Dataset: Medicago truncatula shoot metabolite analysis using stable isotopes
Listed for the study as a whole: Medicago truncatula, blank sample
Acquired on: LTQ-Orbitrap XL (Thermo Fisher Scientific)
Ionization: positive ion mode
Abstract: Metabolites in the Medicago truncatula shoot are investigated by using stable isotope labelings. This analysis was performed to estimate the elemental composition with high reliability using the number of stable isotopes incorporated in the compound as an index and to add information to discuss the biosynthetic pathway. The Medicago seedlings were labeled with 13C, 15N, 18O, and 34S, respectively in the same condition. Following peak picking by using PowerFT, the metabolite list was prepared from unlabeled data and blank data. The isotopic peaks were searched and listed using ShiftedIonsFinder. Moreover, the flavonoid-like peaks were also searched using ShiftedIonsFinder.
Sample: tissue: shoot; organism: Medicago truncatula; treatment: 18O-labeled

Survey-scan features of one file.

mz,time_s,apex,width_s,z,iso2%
384.116,909,6.5e5,10,1,9
102.034,909,3.2e5,53,-,-
237.087,909,1.8e5,10,1,-
344.138,912,3.4e5,8,1,9
349.093,912,3.0e5,8,1,8
320.109,914,2.7e5,8,1,-
365.146,914,2.0e5,8,-,-
383.145,916,3.6e5,10,1,-
357.155,916,3.4e5,10,1,-
223.097,916,2.7e5,6,-,-
381.141,916,2.3e5,10,1,-
128.059,916,1.4e5,10,-,-
341.148,916,1.1e5,8,-,-
342.176,918,1.5e5,10,-,-
102.034,920,3.2e5,12,-,-
312.166,920,1.7e5,9,-,-
227.103,922,3.8e5,9,1,-
162.078,922,1.4e5,6,-,-
461.211,923,6.3e5,7,1,-
316.186,923,3.6e5,9,1,-
344.217,923,2.9e5,9,1,-
344.109,923,2.7e5,9,1,-
150.050,923,2.5e5,9,2,-
339.154,923,2.4e5,9,1,-
299.159,923,2.0e5,9,1,-
341.158,923,1.9e5,9,-,-
160.074,923,1.9e5,9,-,-
346.113,923,1.8e5,9,-,-
462.157,923,1.3e5,9,1,32
201.054,923,1.2e5,9,2,-
337.150,923,1.1e5,9,-,-
460.153,923,1.1e5,9,-,-
342.105,923,1.1e5,10,-,-
137.106,923,1.1e5,9,-,-
314.181,923,1.0e5,9,-,-
265.176,925,2.0e5,9,-,-
159.055,925,1.7e5,9,-,-
309.097,927,5.9e5,16,1,6
195.088,927,4.5e5,18,-,-
301.056,927,3.1e5,12,1,10
336.093,927,2.2e5,14,1,28
307.093,927,2.1e5,18,1,-
341.048,927,1.5e5,12,1,23
432.187,927,1.3e5,6,-,-
281.159,927,1.1e5,8,-,-
221.092,928,6.7e5,18,1,4
356.156,928,1.1e5,10,-,-
125.107,930,1.2e5,43,-,-
471.112,932,3.4e5,9,1,8
331.103,932,2.7e5,9,1,-
244.042,932,1.6e5,9,-,-
240.051,932,1.3e5,9,-,-
272.208,932,1.2e5,9,-,-
298.150,933,1.3e5,8,-,-
138.055,933,1.2e5,11,-,-
233.150,935,1.4e5,10,-,-
320.094,938,1.3e5,8,-,-
220.082,940,6.0e5,8,1,4
746.236,940,1.7e5,10,1,21
365.167,940,1.3e5,8,-,-
242.064,940,1.2e5,10,-,-
326.145,940,1.0e5,10,-,-
270.151,940,1.0e5,18,-,-
321.086,942,3.5e5,10,1,6
318.155,942,2.1e5,10,1,12
284.171,942,1.1e5,10,-,-
219.018,942,1.1e5,12,-,-
497.218,942,1.1e5,8,-,-
179.071,944,6.0e5,10,2,-
163.060,944,5.4e5,8,1,6
254.160,944,5.1e5,10,1,-
158.557,944,4.7e5,8,2,-
167.563,944,3.8e5,10,2,-
237.134,944,3.6e5,10,-,-
495.242,944,3.4e5,8,-,-
289.126,944,3.1e5,10,-,-
219.123,944,2.8e5,10,1,-
557.213,944,2.6e5,10,-,-
267.144,944,2.2e5,10,-,-
139.531,944,2.1e5,10,-,-
145.050,944,2.0e5,14,-,-
130.526,944,1.8e5,10,-,-
257.109,944,1.7e5,10,-,-
526.172,944,1.6e5,8,-,-
574.203,944,1.3e5,10,-,-
338.076,944,1.2e5,12,-,-
282.192,944,1.2e5,10,-,-
195.088,946,4.4e5,22,-,-
321.118,946,1.0e5,10,-,-
356.156,948,2.2e5,10,1,28
339.129,948,1.2e5,11,-,-
361.111,948,1.2e5,10,-,-
135.102,950,5.5e5,6,-,-
232.132,950,2.3e5,9,-,-
243.183,950,1.2e5,9,-,-
462.157,951,1.4e5,9,1,43
170.539,953,1.7e5,9,-,-
345.050,953,1.3e5,9,-,-
168.055,954,7.2e5,9,2,-
335.111,954,4.4e5,9,1,8
